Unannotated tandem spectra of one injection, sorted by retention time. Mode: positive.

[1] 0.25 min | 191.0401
20-100%: 173.0297	191.0402. 5-20%: 62.9821. 0-5%: 84.0808	120.0032	132.9871	174.0135.

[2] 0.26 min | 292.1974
20-100%: 118.0862	140.0681	175.1190. 5-20%: 60.0561	159.0277	176.0409.

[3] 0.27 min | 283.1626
20-100%: 140.0682	166.0839. 5-20%: 283.1625.

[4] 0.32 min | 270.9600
20-100%: 80.9480	234.9814. 5-20%: 84.9598	140.0682	212.9750	212.9996	243.0037	261.0139. 0-5%: 214.0062.

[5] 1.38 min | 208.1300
20-100%: 84.9598	125.9862	143.9968. 5-20%: 102.9702	149.0599	167.0130	174.9849	184.9690	208.1331.

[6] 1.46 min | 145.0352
20-100%: 84.9598	121.9661	122.0192. 5-20%: 62.9294	97.0076	102.9703	103.9555	125.9861	145.0352.

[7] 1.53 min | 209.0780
20-100%: 84.9598. 5-20%: 102.9703	125.9861	143.9969	149.0599	162.0553	178.0865	184.9699	186.9657	209.0785.

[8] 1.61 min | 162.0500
20-100%: 84.9598	139.9821. 5-20%: 80.9452	102.9703	105.0335	116.9655	125.9862	138.9859	143.9969.

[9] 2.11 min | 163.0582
20-100%: 80.9451	84.9597	100.0242	116.9661	139.9820. 5-20%: 82.0138	98.9557	118.0348	121.9576	123.0402	140.9824	163.0607. 0-5%: 102.9703	140.0296	145.0392.

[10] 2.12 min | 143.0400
20-100%: 79.0180	84.9597	120.0235. 5-20%: 70.0128	78.9971	88.0231	97.0075	102.0129	102.9701	125.9861	143.0397. 0-5%: 56.9652	60.9580	102.0337	134.0392.

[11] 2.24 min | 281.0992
20-100%: 281.0990. 5-20%: 84.9597	130.8282	212.7615	232.0543	250.1070	257.9683.

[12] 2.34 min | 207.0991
20-100%: 84.9598	125.9862	143.9967. 5-20%: 102.9702	167.0128	207.0988. 0-5%: 184.9689.

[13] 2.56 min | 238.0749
20-100%: 215.0590	233.0693	238.0754. 5-20%: 59.0495	173.0478	197.0473	206.1177.

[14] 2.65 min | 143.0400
20-100%: 79.0180	84.9597	120.0235. 5-20%: 56.9653	60.9581	70.0128	78.9971	88.0231	97.0075	102.0129	102.9702	125.9861	143.0397. 0-5%: 134.0390.

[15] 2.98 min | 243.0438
20-100%: 179.0011	197.0119	215.0225	220.0283. 5-20%: 56.9652	105.0334	202.0171	211.0283	220.9923. 0-5%: 198.0154.

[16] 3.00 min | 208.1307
20-100%: 84.9598	125.9862	143.9968. 5-20%: 102.9702	167.0124	208.1308.

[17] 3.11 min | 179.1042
20-100%: 56.9653	97.9914. 5-20%: 116.0019	139.0179	155.9745.

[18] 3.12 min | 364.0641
20-100%: 195.0327	213.0433	258.9942	277.0049	295.0155	300.0207. 5-20%: 165.9937	177.0223	184.0042	236.0598	282.0100	318.0321	323.0385. 0-5%: 56.9653	152.0568	231.0544.

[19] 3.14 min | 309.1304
20-100%: 309.1307. 5-20%: 138.0222	265.1044. 0-5%: 67.9906	74.8997	81.9908	108.0343	159.0844.

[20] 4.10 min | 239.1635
20-100%: 95.0856	119.0853	175.1485	239.1611. 5-20%: 55.0547	67.0546	69.0701	71.0494	81.0699	83.0855	89.0596	91.0542	93.0699	105.0698	109.1010	121.1008	123.0802	133.1012	137.0961	161.1326	185.1321	221.1533.

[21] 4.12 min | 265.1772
20-100%: 265.1771. 5-20%: 81.0696	95.0855	107.0857	247.1682. 0-5%: 57.0703	69.0701	71.0492	83.0856	93.0699	99.0439	105.0689	109.1012	119.0854	123.0802	124.0484	137.0970	151.1123	196.8382.

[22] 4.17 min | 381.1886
20-100%: 381.1873. 5-20%: 362.2322	363.2359. 0-5%: 84.9596	123.9079	240.0412	262.1458	269.1506	314.2109	369.3460.

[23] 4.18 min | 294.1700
20-100%: 138.0219. 5-20%: 294.1714. 0-5%: 84.9597	120.0113	262.1796.

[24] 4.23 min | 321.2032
20-100%: 257.1057	280.1214	321.1985. 5-20%: 239.0955	258.1091	275.1156.

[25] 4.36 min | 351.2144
20-100%: 351.2148. 0-5%: 67.0546	88.9197	101.0597	121.0222	333.2031.

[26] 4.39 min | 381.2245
20-100%: 381.2255. 5-20%: 174.8876	182.9979	242.7922	289.3541	294.2081. 0-5%: 53.0549	57.0351.

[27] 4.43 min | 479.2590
20-100%: 201.0066	257.0696	275.0799	280.0850	439.1637	479.2636. 5-20%: 182.9960	239.0582	298.0956. 0-5%: 157.9338	219.0182	299.8142	399.3119.

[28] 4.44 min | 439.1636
20-100%: 182.9967	201.0064	257.0697	275.0795	280.0861	439.1602. 5-20%: 219.0177	224.0228	239.0582	275.2020	298.0970	336.8110	422.4358.

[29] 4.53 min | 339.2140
20-100%: 339.2137. 0-5%: 72.0716	288.9016.

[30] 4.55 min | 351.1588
20-100%: 269.1055	287.1161	305.1262	310.1320. 5-20%: 251.0943	328.1421. 0-5%: 288.1198.

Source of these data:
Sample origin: Mus musculus
MS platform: Q Exactive
Treatment: sleep deprivation
Extract: methanol-water (4:1)
Strain: C57BL/6N
Material: serum
Method: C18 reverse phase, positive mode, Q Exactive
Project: ONR Primary - plasma
Repository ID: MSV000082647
